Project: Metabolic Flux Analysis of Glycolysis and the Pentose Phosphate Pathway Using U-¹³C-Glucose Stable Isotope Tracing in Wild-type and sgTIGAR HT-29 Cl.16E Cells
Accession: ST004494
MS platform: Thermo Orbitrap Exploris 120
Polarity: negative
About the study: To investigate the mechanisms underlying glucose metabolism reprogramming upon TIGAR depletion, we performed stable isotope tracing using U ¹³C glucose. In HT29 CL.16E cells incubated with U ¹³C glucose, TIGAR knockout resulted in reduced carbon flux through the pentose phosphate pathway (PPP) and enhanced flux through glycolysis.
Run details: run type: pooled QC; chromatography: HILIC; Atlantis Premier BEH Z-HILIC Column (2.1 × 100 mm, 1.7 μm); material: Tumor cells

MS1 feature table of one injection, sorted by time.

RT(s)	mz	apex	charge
559	271.2278	3.8e4	-
559	171.1027	2.5e4	-
559	276.9428	4.0e4	-
559	280.1554	2.3e4	-
560	253.2173	1.3e5	-
560	211.1340	1.3e5	-
560	269.2486	8.7e4	-
560	325.1843	7.1e4	-
560	160.9355	4.7e4	-
561	310.8888	3.5e4	-
561	267.2329	2.6e4	-
561	231.9435	7.8e4	-
561	242.1762	5.2e4	1
561	176.9838	2.3e4	-
562	158.9390	3.5e4	-
562	161.9136	3.3e4	-
564	205.1598	3.2e4	-
564	297.2798	2.4e4	-
564	241.0564	2.9e4	-
564	183.1390	2.4e4	-
564	297.2435	2.3e4	-
565	240.0586	3.4e4	-
565	209.1547	2.0e5	-
565	227.2016	1.3e5	-
565	157.1234	8.7e4	1
565	279.2329	4.9e4	-
566	293.1760	9.3e4	1
566	241.1445	4.1e4	1
566	221.1548	3.2e4	-
566	223.0361	3.2e4	-
566	254.9609	3.0e4	-
567	172.9579	1.6e5	-
567	194.9398	2.9e4	-
567	195.1390	2.7e4	-
567	309.1720	4.0e4	-
567	167.1442	3.3e4	-
568	249.1496	2.5e4	-
568	241.2173	1.0e5	-
569	204.9245	3.9e4	-
569	269.2122	2.9e4	-
569	337.2361	4.6e4	-
569	269.1394	3.4e4	-
569	171.1390	3.3e4	-
572	201.0709	2.8e4	-
597	201.0710	1.7e5	1
598	203.0867	3.7e4	-
